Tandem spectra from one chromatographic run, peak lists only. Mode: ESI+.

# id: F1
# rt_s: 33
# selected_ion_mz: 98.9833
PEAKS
82.0625 / 8%
98.9829 / 100%

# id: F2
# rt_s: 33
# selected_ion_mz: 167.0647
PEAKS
79.0557 / 2%
84.9605 / 2%
103.0531 / 10%
107.0454 / 3%
120.0803 / 100%
121.0834 / 9%
122.0852 / 2%
125.9875 / 2%
131.0447 / 5%
132.0537 / 2%
143.9959 / 2%

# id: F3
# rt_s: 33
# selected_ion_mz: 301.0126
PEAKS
109.0286 / 3%
157.0642 / 4%
169.0587 / 5%
185.0796 / 4%
186.0882 / 22%
202.1050 / 5%
204.0325 / 5%
221.0594 / 100%
222.0603 / 7%
223.0563 / 12%
236.0930 / 4%
240.0525 / 3%
284.0739 / 4%
299.1251 / 5%

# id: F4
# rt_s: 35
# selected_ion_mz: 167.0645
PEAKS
81.0832 / 4%
84.9600 / 9%
91.0521 / 3%
103.0526 / 8%
107.0456 / 4%
109.0272 / 3%
109.0615 / 3%
120.0805 / 100%
120.9796 / 6%
121.0856 / 14%
123.0411 / 4%
137.0950 / 4%
162.0090 / 6%
167.0672 / 34%

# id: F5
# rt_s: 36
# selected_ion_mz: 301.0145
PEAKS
159.0709 / 7%
179.1048 / 5%
184.0795 / 8%
185.0817 / 24%
186.0924 / 44%
204.0372 / 12%
219.0388 / 8%
221.0592 / 100%
222.0633 / 7%
223.0566 / 40%
247.0648 / 5%
299.1194 / 5%
299.1544 / 6%
301.0164 / 23%

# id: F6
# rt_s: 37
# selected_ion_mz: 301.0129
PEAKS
107.0741 / 3%
127.0073 / 4%
133.0276 / 5%
185.0828 / 12%
186.0907 / 44%
187.0932 / 15%
204.0431 / 5%
209.0537 / 4%
221.0589 / 100%
222.0647 / 16%
223.0557 / 11%
263.0951 / 3%
299.1205 / 6%
301.0160 / 26%

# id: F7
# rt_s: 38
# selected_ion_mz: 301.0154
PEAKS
143.0888 / 3%
155.0306 / 4%
169.0623 / 6%
184.0788 / 4%
185.0826 / 17%
186.0894 / 43%
189.0048 / 4%
204.0336 / 6%
221.0587 / 100%
222.0675 / 9%
223.0561 / 25%
267.1579 / 5%
274.0482 / 5%
301.0199 / 13%

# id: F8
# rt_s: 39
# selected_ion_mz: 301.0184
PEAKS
110.0710 / 2%
125.0211 / 2%
157.0829 / 3%
170.0749 / 3%
185.0851 / 14%
186.0668 / 3%
186.0914 / 29%
193.0997 / 2%
219.0778 / 3%
221.0583 / 100%
222.0590 / 9%
223.0561 / 14%
299.1479 / 5%
301.0155 / 10%

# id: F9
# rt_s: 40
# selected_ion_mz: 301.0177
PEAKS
130.0648 / 6%
151.0459 / 5%
169.0622 / 4%
171.0671 / 4%
185.0814 / 26%
185.1189 / 4%
186.0890 / 35%
204.0301 / 4%
221.0575 / 100%
222.0624 / 10%
223.0561 / 22%
299.1194 / 5%
299.1510 / 4%
301.0194 / 13%

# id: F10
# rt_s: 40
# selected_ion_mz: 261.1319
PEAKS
97.0686 / 7%
123.0354 / 9%
125.0353 / 7%
139.0719 / 7%
147.0221 / 9%
167.0706 / 7%
174.0737 / 8%
188.9927 / 8%
195.0229 / 8%
209.0692 / 9%
216.9653 / 9%
221.0756 / 15%
224.0696 / 8%
261.1324 / 100%

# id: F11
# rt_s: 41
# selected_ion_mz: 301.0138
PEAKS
95.0874 / 2%
185.0826 / 23%
186.0902 / 25%
187.0954 / 2%
204.0332 / 5%
219.0461 / 2%
221.0600 / 100%
222.0607 / 14%
223.0569 / 14%
283.1572 / 2%
299.1167 / 2%
299.1508 / 3%
301.0170 / 21%

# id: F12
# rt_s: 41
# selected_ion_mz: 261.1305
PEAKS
85.0284 / 9%
86.0959 / 6%
95.0591 / 6%
102.0480 / 7%
186.0571 / 9%
189.0351 / 8%
197.1206 / 9%
203.0720 / 7%
204.0582 / 8%
208.0320 / 11%
211.0546 / 6%
233.0174 / 10%
245.1394 / 11%
261.1313 / 100%

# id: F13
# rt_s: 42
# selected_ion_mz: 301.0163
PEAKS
108.0698 / 4%
168.0604 / 5%
185.0818 / 14%
186.0903 / 38%
187.0954 / 6%
211.0585 / 4%
215.9083 / 5%
221.0569 / 100%
222.0642 / 12%
223.0560 / 33%
228.0805 / 5%
283.1478 / 4%
299.1466 / 4%
301.0155 / 23%

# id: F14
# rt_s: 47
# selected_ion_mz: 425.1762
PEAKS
109.0289 / 9%
123.0453 / 13%
151.0771 / 9%
209.0601 / 9%
223.1030 / 15%
225.0754 / 13%
243.1317 / 8%
246.0043 / 8%
253.1038 / 8%
291.0833 / 11%
295.0587 / 9%
338.1318 / 9%
359.0840 / 9%
425.1755 / 100%

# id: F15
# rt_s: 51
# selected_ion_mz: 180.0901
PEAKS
108.9899 / 5%
118.0481 / 8%
121.0636 / 8%
125.0986 / 5%
127.0502 / 16%
130.0513 / 7%
158.0590 / 8%
158.0862 / 6%
169.0641 / 7%
171.0851 / 100%
175.0228 / 8%
177.0068 / 9%
177.0500 / 11%
180.0912 / 31%

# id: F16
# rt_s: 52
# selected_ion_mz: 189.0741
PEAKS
87.0068 / 11%
98.0558 / 7%
118.0661 / 31%
119.0661 / 6%
128.0329 / 7%
135.0353 / 11%
143.0752 / 15%
144.0703 / 9%
146.0614 / 100%
155.0775 / 11%
157.0374 / 12%
167.0273 / 10%
167.0636 / 12%
170.0561 / 9%

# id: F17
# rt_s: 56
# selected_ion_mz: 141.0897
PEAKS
83.0470 / 10%
85.0302 / 8%
95.0869 / 16%
97.0643 / 100%
98.0308 / 8%
98.0654 / 13%
109.0459 / 9%
113.0809 / 12%
118.0445 / 48%
123.0798 / 32%
125.0952 / 18%
126.0381 / 18%
127.0508 / 11%
141.0895 / 40%

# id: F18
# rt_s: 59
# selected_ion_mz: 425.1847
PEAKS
133.0609 / 43%
139.0404 / 100%
162.9997 / 55%
183.1060 / 43%
205.0948 / 51%
223.0924 / 51%
225.1126 / 86%
231.1113 / 37%
265.1095 / 46%
291.1045 / 38%
315.0468 / 62%
357.9568 / 60%
371.1249 / 42%
423.3610 / 42%

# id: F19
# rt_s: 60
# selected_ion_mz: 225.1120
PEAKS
118.0430 / 6%
133.0067 / 5%
135.0797 / 5%
148.0603 / 7%
149.0585 / 6%
150.0377 / 5%
154.0513 / 7%
159.9725 / 5%
170.0835 / 5%
178.0883 / 7%
204.0472 / 5%
209.1049 / 5%
214.9712 / 5%
225.1096 / 100%

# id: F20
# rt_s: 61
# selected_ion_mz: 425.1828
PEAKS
97.0212 / 67%
111.0920 / 75%
139.0426 / 65%
149.0431 / 73%
167.0995 / 77%
181.0792 / 100%
183.0940 / 87%
189.0577 / 75%
225.1211 / 82%
253.0406 / 65%
263.1127 / 67%
281.1277 / 95%
292.0949 / 77%
301.0894 / 65%

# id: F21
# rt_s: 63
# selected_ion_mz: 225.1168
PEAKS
110.0565 / 62%
116.0673 / 62%
133.9412 / 67%
162.0977 / 60%
165.0797 / 78%
179.9430 / 58%
179.9815 / 53%
189.0426 / 49%
203.0594 / 73%
207.1478 / 100%
209.0912 / 51%
209.1655 / 91%
212.0171 / 51%
223.2773 / 56%

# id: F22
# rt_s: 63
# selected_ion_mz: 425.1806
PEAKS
138.0620 / 10%
156.0800 / 7%
163.0427 / 8%
183.0969 / 8%
215.0373 / 8%
225.1086 / 9%
236.1241 / 11%
262.9051 / 11%
265.1085 / 10%
265.1388 / 8%
267.1461 / 10%
274.1135 / 9%
334.0027 / 9%
425.1825 / 100%

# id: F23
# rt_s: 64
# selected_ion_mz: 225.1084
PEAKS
109.0287 / 4%
113.0589 / 5%
151.0360 / 5%
151.1508 / 6%
158.9903 / 5%
159.9594 / 4%
163.0833 / 6%
173.0176 / 4%
188.1044 / 5%
189.1250 / 4%
191.0698 / 5%
203.0610 / 10%
207.0977 / 10%
225.1093 / 100%

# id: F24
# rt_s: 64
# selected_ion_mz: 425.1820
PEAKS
128.0715 / 8%
181.0806 / 12%
182.0883 / 9%
217.0743 / 9%
224.0874 / 8%
225.1098 / 12%
233.0633 / 8%
237.0264 / 9%
265.1428 / 12%
287.0920 / 8%
291.1004 / 13%
320.3917 / 8%
325.1222 / 10%
425.1806 / 100%

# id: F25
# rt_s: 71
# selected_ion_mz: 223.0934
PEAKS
103.0713 / 4%
113.0619 / 5%
147.0769 / 3%
153.0548 / 4%
166.0563 / 6%
177.0898 / 3%
181.0842 / 6%
189.0523 / 4%
189.1018 / 7%
195.0690 / 7%
204.1331 / 5%
205.0500 / 5%
205.0836 / 10%
223.0955 / 100%

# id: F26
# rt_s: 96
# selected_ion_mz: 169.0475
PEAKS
81.0707 / 2%
93.0433 / 2%
100.9434 / 2%
109.0295 / 3%
125.0581 / 3%
126.0301 / 11%
129.0635 / 3%
141.0552 / 36%
141.0934 / 2%
151.0412 / 4%
151.0685 / 2%
154.0250 / 2%
166.0207 / 2%
169.0497 / 100%

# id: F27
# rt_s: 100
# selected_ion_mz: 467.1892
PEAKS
86.0965 / 9%
117.0006 / 16%
147.0258 / 9%
185.0327 / 7%
222.0901 / 9%
224.9760 / 8%
261.0236 / 10%
264.0367 / 7%
267.1265 / 10%
287.1423 / 7%
303.0398 / 7%
366.1284 / 9%
449.2268 / 9%
467.1886 / 100%

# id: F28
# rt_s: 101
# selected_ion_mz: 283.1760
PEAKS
89.0589 / 92%
103.0732 / 11%
130.0793 / 10%
133.0865 / 78%
134.0946 / 14%
153.1053 / 11%
177.1134 / 18%
205.0887 / 14%
206.0487 / 16%
209.0554 / 10%
240.1473 / 11%
265.1455 / 15%
281.1331 / 12%
283.1720 / 100%

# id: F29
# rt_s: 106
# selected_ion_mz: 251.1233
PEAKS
85.0629 / 7%
99.0442 / 6%
163.0314 / 6%
182.0388 / 7%
187.0903 / 9%
191.0264 / 5%
192.0793 / 7%
195.1362 / 5%
197.0554 / 5%
207.0809 / 5%
211.0589 / 8%
223.1020 / 6%
233.0780 / 6%
251.1253 / 100%

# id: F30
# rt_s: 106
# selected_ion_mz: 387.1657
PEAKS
145.0497 / 8%
170.0602 / 12%
183.1014 / 10%
184.0845 / 7%
193.9414 / 8%
203.0526 / 8%
213.0887 / 7%
225.0988 / 7%
243.0191 / 7%
254.1501 / 15%
255.1196 / 9%
262.0598 / 10%
299.0381 / 8%
387.1604 / 100%

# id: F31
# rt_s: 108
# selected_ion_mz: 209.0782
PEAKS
109.1006 / 5%
115.0394 / 10%
121.1000 / 10%
131.0452 / 4%
153.0830 / 5%
155.0699 / 4%
175.1020 / 12%
191.0454 / 9%
191.0737 / 6%
191.1027 / 6%
192.0582 / 7%
193.9940 / 5%
198.0764 / 7%
209.0800 / 100%

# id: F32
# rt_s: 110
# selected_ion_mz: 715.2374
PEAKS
181.0438 / 11%
185.0854 / 12%
245.0896 / 13%
263.0363 / 8%
299.1526 / 8%
369.0480 / 7%
369.1139 / 100%
370.1193 / 23%
381.2019 / 13%
387.1707 / 6%
395.1221 / 7%
489.9994 / 7%
501.1624 / 13%
532.9593 / 9%

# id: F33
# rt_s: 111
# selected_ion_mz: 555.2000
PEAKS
194.0923 / 9%
209.0779 / 100%
210.0907 / 17%
211.0861 / 21%
227.0803 / 12%
281.1332 / 11%
301.0716 / 9%
309.1316 / 10%
313.8288 / 11%
347.1705 / 11%
368.1261 / 9%
369.1172 / 15%
371.0863 / 10%
411.6605 / 9%

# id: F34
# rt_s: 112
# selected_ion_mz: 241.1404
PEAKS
102.0932 / 11%
127.1126 / 9%
132.1069 / 9%
137.0585 / 9%
141.0992 / 12%
149.0568 / 11%
162.0757 / 11%
176.9730 / 11%
181.0195 / 9%
195.1248 / 9%
206.0872 / 11%
207.1412 / 9%
218.0429 / 11%
241.1423 / 100%

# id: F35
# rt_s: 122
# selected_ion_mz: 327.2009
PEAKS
89.0602 / 100%
107.0556 / 7%
133.0844 / 92%
161.0307 / 8%
163.9789 / 7%
171.1051 / 7%
177.1125 / 69%
194.0694 / 7%
211.0854 / 8%
233.1488 / 9%
239.1577 / 10%
257.1170 / 7%
283.1775 / 27%
325.2092 / 8%

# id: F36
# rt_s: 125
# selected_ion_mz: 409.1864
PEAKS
128.0704 / 2%
155.0738 / 4%
223.1076 / 2%
241.1326 / 3%
245.0286 / 3%
247.0865 / 4%
272.0142 / 3%
278.1582 / 5%
311.1805 / 3%
322.0173 / 3%
365.1536 / 10%
391.1946 / 4%
407.2365 / 4%
409.1841 / 100%

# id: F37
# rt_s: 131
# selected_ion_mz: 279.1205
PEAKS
86.0956 / 5%
107.0858 / 7%
133.0317 / 10%
171.1068 / 6%
173.0140 / 6%
184.0745 / 5%
191.1056 / 6%
195.1008 / 6%
218.1247 / 6%
223.0938 / 5%
232.0789 / 7%
243.1422 / 8%
263.0983 / 6%
279.1206 / 100%

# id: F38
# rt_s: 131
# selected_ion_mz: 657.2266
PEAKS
108.0441 / 3%
131.0875 / 3%
156.0117 / 45%
157.0132 / 10%
181.1012 / 3%
207.1370 / 4%
211.1539 / 3%
270.9871 / 3%
271.0321 / 100%
272.0378 / 18%
273.0311 / 7%
384.2141 / 3%
409.1885 / 4%
554.8356 / 3%

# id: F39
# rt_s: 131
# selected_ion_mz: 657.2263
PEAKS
81.0714 / 4%
156.0109 / 50%
157.0146 / 4%
207.1359 / 14%
226.1503 / 4%
240.0319 / 3%
265.1454 / 3%
271.0315 / 100%
272.0347 / 12%
273.0255 / 9%
281.1326 / 3%
385.1428 / 4%
385.2257 / 4%
409.1916 / 6%

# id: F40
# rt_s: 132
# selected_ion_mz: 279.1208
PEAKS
87.0429 / 10%
116.9850 / 10%
136.1093 / 9%
144.0783 / 10%
157.1023 / 9%
164.0781 / 9%
181.0773 / 11%
204.0881 / 10%
229.0010 / 9%
243.1638 / 10%
261.1331 / 11%
262.1382 / 9%
264.0861 / 7%
279.1226 / 100%

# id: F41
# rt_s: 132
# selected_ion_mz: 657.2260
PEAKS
142.0532 / 3%
151.0757 / 6%
156.0105 / 29%
158.0102 / 7%
271.0320 / 100%
272.0366 / 12%
303.1100 / 5%
348.1300 / 4%
375.7268 / 3%
382.1166 / 3%
387.2083 / 4%
409.1800 / 3%
415.1876 / 4%
627.3192 / 5%

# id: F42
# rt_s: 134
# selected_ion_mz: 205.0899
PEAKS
95.0778 / 5%
107.0849 / 4%
111.0814 / 4%
135.1185 / 4%
139.0551 / 5%
141.0891 / 14%
161.0638 / 22%
161.1303 / 5%
172.9562 / 5%
177.0398 / 5%
179.0233 / 4%
180.0640 / 5%
189.1538 / 5%
205.0898 / 100%

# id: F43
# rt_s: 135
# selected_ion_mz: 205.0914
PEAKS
123.0812 / 4%
126.0505 / 5%
137.0598 / 6%
137.0928 / 4%
139.0517 / 6%
140.0557 / 4%
158.1498 / 4%
161.0642 / 13%
163.0276 / 7%
175.1008 / 5%
183.0730 / 4%
187.0876 / 4%
188.1003 / 6%
205.0906 / 100%

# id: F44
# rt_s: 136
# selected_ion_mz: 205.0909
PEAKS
124.9989 / 5%
126.0499 / 6%
129.1014 / 5%
148.0555 / 4%
151.0300 / 7%
151.0651 / 6%
161.0661 / 12%
163.0236 / 5%
164.0132 / 5%
183.0789 / 5%
184.0772 / 4%
186.0497 / 5%
196.0862 / 5%
205.0894 / 100%

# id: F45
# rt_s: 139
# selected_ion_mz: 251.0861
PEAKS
98.9748 / 16%
103.0400 / 16%
120.0784 / 16%
146.1027 / 20%
150.0767 / 17%
163.1512 / 16%
165.0463 / 33%
192.1190 / 21%
194.0440 / 20%
201.0357 / 22%
215.1401 / 18%
235.1237 / 16%
235.1677 / 16%
251.0869 / 100%

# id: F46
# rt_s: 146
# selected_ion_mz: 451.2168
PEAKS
179.0845 / 5%
183.0984 / 6%
207.0908 / 7%
208.0613 / 6%
248.1093 / 5%
265.1436 / 11%
267.1597 / 7%
303.1721 / 5%
320.1705 / 5%
391.1146 / 7%
391.1912 / 8%
393.2189 / 13%
449.2311 / 5%
451.2150 / 100%

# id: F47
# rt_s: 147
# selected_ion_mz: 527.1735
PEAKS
156.0135 / 21%
233.0762 / 11%
241.1189 / 12%
267.1611 / 49%
281.1389 / 17%
283.1484 / 55%
285.0253 / 38%
286.0215 / 11%
297.1669 / 15%
441.1378 / 13%
525.2248 / 16%
525.2585 / 16%
525.2943 / 13%
527.1761 / 100%

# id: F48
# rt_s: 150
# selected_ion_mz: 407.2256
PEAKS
118.0741 / 4%
148.1055 / 5%
209.1523 / 7%
213.0704 / 4%
237.1078 / 4%
256.1087 / 5%
278.1696 / 4%
299.0893 / 5%
316.1563 / 4%
319.1771 / 4%
334.0707 / 5%
354.1851 / 4%
367.0783 / 4%
407.2257 / 100%

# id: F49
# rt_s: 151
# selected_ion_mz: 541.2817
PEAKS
137.0598 / 9%
151.0368 / 17%
156.0121 / 17%
181.0507 / 60%
255.1627 / 12%
257.1328 / 10%
267.1523 / 10%
323.1396 / 10%
325.1155 / 11%
497.2302 / 28%
523.2739 / 24%
524.2743 / 9%
539.2077 / 9%
541.2771 / 100%

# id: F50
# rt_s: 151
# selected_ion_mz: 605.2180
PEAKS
249.1122 / 6%
267.1259 / 7%
268.0707 / 6%
283.1191 / 8%
321.1305 / 10%
323.1536 / 12%
325.2010 / 8%
362.1713 / 8%
429.1781 / 7%
442.1831 / 9%
490.2203 / 8%
509.1375 / 7%
602.2077 / 17%
605.2216 / 100%

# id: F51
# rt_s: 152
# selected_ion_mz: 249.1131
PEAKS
129.0712 / 4%
141.0676 / 5%
145.0636 / 4%
159.0805 / 11%
170.0737 / 8%
173.0573 / 5%
187.0745 / 9%
188.0828 / 5%
205.0821 / 5%
206.0788 / 4%
207.0508 / 4%
216.0784 / 5%
227.1033 / 6%
249.1136 / 100%

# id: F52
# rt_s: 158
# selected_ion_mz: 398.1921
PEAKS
121.0366 / 4%
150.0633 / 7%
165.0901 / 4%
184.0674 / 5%
248.1417 / 29%
249.1428 / 6%
266.1502 / 100%
267.1461 / 7%
314.9775 / 4%
328.0583 / 4%
349.8078 / 5%
359.1053 / 4%
378.1523 / 5%
398.1970 / 12%

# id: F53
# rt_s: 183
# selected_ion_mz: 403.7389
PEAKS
89.0605 / 100%
133.0856 / 26%
144.0755 / 26%
166.0896 / 33%
177.1132 / 31%
188.1030 / 33%
199.0347 / 19%
210.1132 / 41%
240.1116 / 23%
251.0770 / 19%
254.1425 / 26%
384.2335 / 23%
395.2272 / 71%
396.2306 / 26%

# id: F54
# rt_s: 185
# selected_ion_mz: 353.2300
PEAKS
121.0404 / 3%
136.9381 / 3%
179.0649 / 4%
194.0869 / 3%
202.0956 / 4%
267.0833 / 4%
267.1036 / 4%
306.1732 / 4%
333.1637 / 5%
335.2197 / 9%
336.2151 / 4%
351.1806 / 28%
351.2127 / 17%
353.2295 / 100%

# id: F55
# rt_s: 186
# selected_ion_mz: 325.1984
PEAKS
126.1001 / 5%
143.1173 / 5%
181.0531 / 9%
193.1169 / 5%
207.0772 / 6%
214.0155 / 4%
223.1421 / 4%
257.0385 / 5%
279.1503 / 7%
289.1829 / 5%
323.1440 / 10%
323.1830 / 19%
323.6617 / 4%
325.1968 / 100%

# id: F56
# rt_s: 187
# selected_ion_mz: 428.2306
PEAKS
89.0606 / 2%
131.0702 / 1%
133.0870 / 3%
144.0796 / 2%
166.0900 / 4%
188.1041 / 6%
207.0581 / 1%
232.0658 / 2%
254.1433 / 2%
417.2359 / 4%
425.2153 / 4%
425.7251 / 7%
426.2279 / 4%
428.2307 / 100%

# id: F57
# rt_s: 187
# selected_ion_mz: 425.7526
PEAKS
89.0576 / 50%
133.0849 / 100%
144.0769 / 88%
166.0880 / 68%
177.1123 / 58%
188.1038 / 58%
210.1251 / 64%
221.1345 / 27%
232.1289 / 49%
403.2078 / 34%
410.2146 / 29%
417.2357 / 66%
417.7433 / 53%
423.2371 / 42%

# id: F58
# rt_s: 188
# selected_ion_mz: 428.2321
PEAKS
89.0588 / 4%
133.0833 / 3%
166.0910 / 7%
177.1132 / 4%
196.0871 / 3%
251.0813 / 3%
283.1867 / 3%
322.0649 / 3%
391.1884 / 3%
417.2427 / 6%
425.2364 / 4%
425.7292 / 12%
426.2214 / 4%
428.2307 / 100%

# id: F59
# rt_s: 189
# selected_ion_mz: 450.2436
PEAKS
89.0577 / 4%
133.0843 / 4%
166.0915 / 3%
177.1124 / 4%
181.0458 / 2%
188.1057 / 2%
210.1152 / 4%
439.2523 / 4%
439.7513 / 4%
447.2340 / 7%
447.7405 / 7%
448.2338 / 3%
448.2635 / 3%
450.2440 / 100%

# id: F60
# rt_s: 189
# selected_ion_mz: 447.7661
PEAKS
89.0610 / 46%
133.0842 / 89%
166.0904 / 72%
177.1158 / 32%
188.1033 / 36%
210.1173 / 76%
221.1428 / 31%
232.1273 / 37%
240.1115 / 24%
249.1414 / 28%
254.1431 / 35%
276.1540 / 26%
439.2600 / 100%
440.2632 / 41%
